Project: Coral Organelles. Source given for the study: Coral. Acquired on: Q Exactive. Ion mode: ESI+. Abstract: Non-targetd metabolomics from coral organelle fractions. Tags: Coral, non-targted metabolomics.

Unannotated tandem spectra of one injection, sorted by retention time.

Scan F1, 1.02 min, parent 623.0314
Top, above 60% of base peak: 540.0066	623.0345
High, 25-60%: 393.9686	477.9875	558.0199
Mid, 5-25%: 269.9356	289.9415	291.9379	331.9540	351.9568	373.9634	413.9747	415.9725	455.9853	457.9797	475.9901	541.0043	559.0182
Low, below 5%: 247.9297	267.9416	274.9281	287.9498	290.9260	311.9467	329.9545	352.9413	395.9682	478.9870

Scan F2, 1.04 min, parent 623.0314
Top, above 60% of base peak: 540.0067	623.0329
High, 25-60%: 477.9883	558.0175
Mid, 5-25%: 289.9416	331.9526	351.9575	353.9551	393.9690	413.9742	415.9687	455.9873	457.9835	475.9945	541.0103
Low, below 5%: 269.9364	290.9265	291.9394	329.9571	333.9519	373.9621	391.9731	395.9686	478.9852	559.0253

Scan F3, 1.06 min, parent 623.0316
Top, above 60% of base peak: 540.0036	623.0290
High, 25-60%: 477.9881	558.0141
Mid, 5-25%: 331.9514	351.9575	393.9688	395.9674	413.9723	415.9700	455.9850	457.9799	475.9904	541.0052
Low, below 5%: 269.9403	289.9456	291.9379	373.9626

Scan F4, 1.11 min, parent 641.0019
Top, above 60% of base peak: 602.0229
Mid, 5-25%: 538.0171	540.0142	582.0206	603.0229
Low, below 5%: 172.9549	297.0126	374.8867	518.0031	622.0569	641.0068

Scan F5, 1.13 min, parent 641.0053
Top, above 60% of base peak: 602.0276
Mid, 5-25%: 299.9724	365.9871	374.8566	518.0057	540.0141	551.9518	582.0161	601.9172	601.9587	602.9038	603.0459	622.0219	631.5099	641.0059

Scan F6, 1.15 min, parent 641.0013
Top, above 60% of base peak: 602.0226
Mid, 5-25%: 378.9795	455.9985	476.0089	517.9370	540.0128	582.0054	601.9344	603.0239	604.0305	617.9704	622.0181	641.0084
Low, below 5%: 207.9836	301.1633	484.0551

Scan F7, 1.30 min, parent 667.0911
Top, above 60% of base peak: 622.0255
Mid, 5-25%: 540.0073	602.0161	603.0295	621.8059	623.0361	624.0331
Low, below 5%: 391.9862	395.9555	475.9983	477.9829	509.6976	602.9880	622.3387

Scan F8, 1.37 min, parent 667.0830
Top, above 60% of base peak: 622.0292
Mid, 5-25%: 540.0017	602.0251	623.0363
Low, below 5%: 290.9392	291.9171	326.8284	331.8654	354.9333	475.9841	541.0061	558.0123	621.2432	621.9303	624.0452

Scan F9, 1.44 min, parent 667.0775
Top, above 60% of base peak: 622.0327
Mid, 5-25%: 540.0087	602.0201	623.0334
Low, below 5%: 125.9823	204.9734	225.9887	308.9255	393.9662	621.9004	622.9091

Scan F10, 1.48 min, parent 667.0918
Top, above 60% of base peak: 622.0327
Mid, 5-25%: 540.0101	623.0413
Low, below 5%: 392.9188	411.9756	455.9754	477.9748	539.9660	555.0045	558.0339	602.0364	621.8737	622.9575	623.8586

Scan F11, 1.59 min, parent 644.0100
Top, above 60% of base peak: 602.0204	644.0154
Mid, 5-25%: 182.9368	229.9596	309.9466	331.0090	331.9520	352.9510	398.9675	491.7501	517.9985	519.9965	532.8531	535.9466	562.0174	582.0050	583.0091	583.0555	597.9619	603.0293	604.0113	606.6335	641.0019	641.9895
Low, below 5%: 373.9666	439.0923

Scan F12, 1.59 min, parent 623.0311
Top, above 60% of base peak: 540.0041	623.0303
High, 25-60%: 477.9883	558.0146
Mid, 5-25%: 287.9484	289.9424	331.9514	351.9591	373.9629	393.9696	413.9766	415.9716	455.9858	457.9829	475.9926	541.0078
Low, below 5%: 269.9328	290.9272	291.9384	353.9539	395.9625	478.9875

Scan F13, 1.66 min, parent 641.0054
Top, above 60% of base peak: 602.0195
Mid, 5-25%: 540.0070	562.0067	602.9775	603.0368	641.0019
Low, below 5%: 518.0129	542.0031	548.7676	558.0119	582.0152	599.9457	631.5067

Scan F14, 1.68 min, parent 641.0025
Top, above 60% of base peak: 602.0197
Mid, 5-25%: 291.3643	308.9478	369.9718	388.7897	433.7540	478.9870	518.0034	522.0114	540.0043	540.0291	582.0208	603.0266	604.0325	622.0007	622.0583	637.9870

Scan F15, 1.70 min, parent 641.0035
Top, above 60% of base peak: 602.0258
Mid, 5-25%: 518.0042	562.0127	601.9746	603.0347	640.9955
Low, below 5%: 204.9632	269.0046	352.0679	393.9668	400.9452	476.9532	519.0135	537.9763	539.9855	540.0311	581.9786	582.0144	604.0381	637.9703

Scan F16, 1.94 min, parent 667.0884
Top, above 60% of base peak: 622.0245
Mid, 5-25%: 540.0041	623.0302
Low, below 5%: 351.9583	357.9900	456.8412	460.9724	539.9410	556.0856	602.0172

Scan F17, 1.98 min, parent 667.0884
Top, above 60% of base peak: 622.0294
Mid, 5-25%: 457.9775	540.0038	602.0193	621.9293	623.0300
Low, below 5%: 247.9915	268.9268	274.9396	393.9603	459.9865	477.8956	477.9991	494.0343	540.9162	541.0079	557.9974	608.9741	621.8725

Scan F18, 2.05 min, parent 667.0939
Top, above 60% of base peak: 622.0244
High, 25-60%: 623.0241
Mid, 5-25%: 300.1048	536.7766	539.9766	540.0244	540.9973	558.0103	602.0134	623.0738	625.0147	648.9801
Low, below 5%: 435.9731	525.9328

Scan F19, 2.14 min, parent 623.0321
Top, above 60% of base peak: 540.0076	623.0325
High, 25-60%: 477.9910	558.0186
Mid, 5-25%: 289.9459	331.9562	351.9614	393.9726	413.9799	415.9748	455.9910	457.9860	475.9957	478.9938	541.0125
Low, below 5%: 287.9477	290.9292	291.9385	329.9599	333.9505	353.9591	395.9705	559.0200

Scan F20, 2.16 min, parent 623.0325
Top, above 60% of base peak: 540.0009	623.0284
High, 25-60%: 477.9848	558.0137
Mid, 5-25%: 289.9410	331.9516	351.9575	393.9671	413.9731	415.9677	455.9818	457.9790	475.9883	478.9803	541.0027
Low, below 5%: 269.9357	329.9516	353.9528	373.9633	416.9586	559.0187

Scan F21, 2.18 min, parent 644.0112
Top, above 60% of base peak: 602.0231
High, 25-60%: 644.0073
Mid, 5-25%: 246.9156	294.9951	333.9649	385.2336	409.0358	456.0039	477.9998	518.0102	540.0011	562.0135	582.0197	603.0167	619.9701	637.9883	639.9441
Low, below 5%: 157.0989	189.1035	204.9789	227.9773	242.9591	249.9681	286.9973	287.1187	327.9660	393.9757	395.9627	435.9902	482.8030	538.0165	542.0048

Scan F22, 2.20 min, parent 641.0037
Top, above 60% of base peak: 602.0220
Mid, 5-25%: 517.9958	582.0057	603.0270	619.9618	641.0045
Low, below 5%: 228.9120	277.8475	393.9771	497.0115	520.0004	538.0074	540.0033	558.0010	599.9099	604.0436	622.0294	623.4423

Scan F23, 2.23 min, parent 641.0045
Top, above 60% of base peak: 602.0233
Mid, 5-25%: 482.8507	518.0050	540.0050	582.0104	603.0203	638.0090
Low, below 5%: 315.2973	352.0122	361.0143	425.0000	451.9229	477.9867	539.0211	575.9598	581.9525	601.9104

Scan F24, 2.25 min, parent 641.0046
Top, above 60% of base peak: 602.0286
High, 25-60%: 641.0021
Mid, 5-25%: 540.0092	582.0056	601.9306	603.0336	604.0292	617.7064
Low, below 5%: 179.0252	189.9570	204.9779	215.9751	261.0949	289.9391	310.9926	324.1328	331.0045	433.9427	435.9875	455.9969	457.9885	517.9957	538.0168	553.8458	562.0027	622.0377

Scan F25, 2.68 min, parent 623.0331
Top, above 60% of base peak: 540.0055	623.0313
High, 25-60%: 477.9880	558.0151
Mid, 5-25%: 289.9414	291.9395	331.9535	351.9615	353.9542	393.9707	413.9760	415.9713	455.9867	457.9843	475.9934	541.0091
Low, below 5%: 125.9923	269.9347	287.9476	290.9266	329.9555	333.9497	352.9430	391.9728	395.9686	478.9865	559.0206

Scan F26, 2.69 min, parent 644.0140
Top, above 60% of base peak: 602.0229
High, 25-60%: 644.0132
Mid, 5-25%: 188.9808	229.9586	286.9704	302.9555	309.9534	350.9420	353.9703	434.9363	435.9766	455.9724	457.9324	487.1031	491.1721	501.9916	516.2002	538.0065	540.0008	542.0262	543.6967	562.0072	581.9891	582.0381	603.0211	603.9665	637.9699	638.0325	639.9529	639.9769

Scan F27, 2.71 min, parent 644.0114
Top, above 60% of base peak: 602.0262
High, 25-60%: 644.0143
Mid, 5-25%: 277.9276	351.1230	390.9044	400.9455	435.9899	454.0143	517.9778	520.0146	540.0065	540.9987	544.6824	582.0281	603.0291	617.9684	639.9561
Low, below 5%: 314.9141	352.0423	368.9522	373.9614	374.2026	378.9833	426.8818	538.0098	541.7493	562.0142	581.9792	599.9436

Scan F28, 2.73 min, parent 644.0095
Top, above 60% of base peak: 602.0230
High, 25-60%: 644.0155
Mid, 5-25%: 131.9509	186.9730	230.1525	240.0936	270.0134	331.9502	333.9534	348.9705	370.9406	400.9389	402.1944	406.1988	414.9524	449.0363	518.0121	522.0103	527.2010	540.0024	540.0286	543.7872	576.9565	582.0125	601.9354	602.9420	603.0032	603.0339	604.0308	614.3781	617.9857	628.3865	637.9497	637.9882	639.9880	640.9301

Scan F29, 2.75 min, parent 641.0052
Top, above 60% of base peak: 602.0238
Mid, 5-25%: 172.9846	371.9662	439.9710	540.0060	541.0045	562.0165	582.0240	601.9354	603.0215	604.0226	641.0006
Low, below 5%: 168.0986	353.9543	396.2439	415.9474	477.9877	517.9720	522.0327	537.9974	544.9531	571.9839	622.0399

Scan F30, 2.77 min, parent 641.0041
Top, above 60% of base peak: 602.0190
Mid, 5-25%: 186.9648	441.3327	455.9879	504.9894	520.0068	539.9959	560.2012	582.0208	601.9345	603.0231	604.0273	622.0280	633.0196	641.0122
Low, below 5%: 203.0605	263.0188	274.9297	308.0876	416.9584	452.8420	487.8025	500.7794	517.9988	541.0319	541.9963	562.0191	578.9371	598.9476

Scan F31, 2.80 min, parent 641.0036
Top, above 60% of base peak: 602.0228
Mid, 5-25%: 455.9784	518.0015	539.9961	582.0104	603.0380
Low, below 5%: 142.0865	250.9811	308.9915	329.9694	354.8100	393.9646	486.8979	534.2040	543.0214	581.8862	598.4171	601.8351	603.9911	604.4333	614.4307

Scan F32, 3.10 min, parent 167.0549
Top, above 60% of base peak: 133.0127	151.0242	167.0520
High, 25-60%: 134.0152
Mid, 5-25%: 107.0594	116.0000	136.9911	156.9912

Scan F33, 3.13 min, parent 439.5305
Top, above 60% of base peak: 159.0646
Mid, 5-25%: 98.9754	117.0463	130.0482	152.1097	156.1090	181.0346	185.0809	188.1031	205.1399	221.0856	223.1232	224.9658	238.0311	241.0636	248.9731	275.0427	308.2022	323.1232	331.0257	347.0570

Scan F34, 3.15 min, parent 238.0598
Top, above 60% of base peak: 159.0640
Mid, 5-25%: 98.9773	116.9877	134.9977	153.0085	160.0710	181.0499	209.0338	233.0304
Low, below 5%: 117.0568	149.0079	161.0668	173.0047	191.0066	191.0268	234.0456	235.2171

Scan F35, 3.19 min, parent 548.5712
Top, above 60% of base peak: 159.0662
Mid, 5-25%: 112.0758	160.0646	275.0424	317.0505
Low, below 5%: 98.9743	116.9864	126.0943	145.1027	159.0233	165.1036	188.1063	195.1160	215.1446	221.0991	230.0408	235.0465	297.0034	299.0876	318.0334	331.2340	336.0847	336.8806	343.7174	379.1116	397.0467	400.0289	433.0950	502.5651	510.0233	520.7618	531.9514	533.6651	538.9706	546.8143

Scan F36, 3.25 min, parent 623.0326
Top, above 60% of base peak: 540.0054	623.0278
High, 25-60%: 477.9872	558.0154
Mid, 5-25%: 269.9391	287.9524	289.9448	329.9584	331.9563	351.9620	353.9580	393.9694	395.9695	413.9773	415.9733	455.9869	457.9840	475.9935	541.0021
Low, below 5%: 125.9947	204.9758	245.9416	247.9355	290.9317	311.9509	333.9512	373.9701	416.9620	478.9886	559.0144

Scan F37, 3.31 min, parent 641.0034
Top, above 60% of base peak: 602.0264
Mid, 5-25%: 119.0885	129.0688	139.0964	155.0836	156.0996	162.0918	164.1084	190.1268	195.1118	201.0379	208.1240	216.1108	220.9743	247.1423	254.0976	255.1601	258.1562	267.1525	315.2164	343.6598	345.1980	363.1250	379.0848	471.2508	540.0038	557.5498	582.0302	599.3864	601.9166	602.3842	603.0285	611.4012	633.3202	634.9558	641.0041

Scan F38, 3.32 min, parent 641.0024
Top, above 60% of base peak: 602.0209
Mid, 5-25%: 98.0618	108.0787	124.0736	128.0675	138.0981	156.0981	162.0912	164.1036	195.1121	206.1219	223.1442	255.1658	310.8727	320.3824	361.2522	369.0125	370.2558	378.7552	379.2498	430.1888	455.9926	468.3055	489.3094	539.9959	551.8668	587.3293	601.9372	603.0261	621.0443	631.1271	637.0955
Low, below 5%: 200.1312	250.1672	273.1599	638.9165

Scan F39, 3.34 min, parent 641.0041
Top, above 60% of base peak: 602.0249
High, 25-60%: 195.1141
Mid, 5-25%: 112.0797	134.1025	138.0931	150.0896	156.1006	157.1059	159.0620	206.1067	207.1070	216.1541	238.0919	260.0685	263.0779	267.1751	320.9124	324.7011	381.2314	401.7568	425.0861	446.2939	451.3016	455.9839	470.0129	489.2970	505.3417	531.3409	540.0035	547.0437	582.0267	601.9446	603.0155	613.2659	629.0181	632.0404

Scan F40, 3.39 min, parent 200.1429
Top, above 60% of base peak: 170.0958	200.1427
High, 25-60%: 171.1022
Mid, 5-25%: 143.0719	157.0876	158.0913	175.0648
Low, below 5%: 115.9857	147.0601	158.0627	168.0781	172.1074	184.1188	194.9912
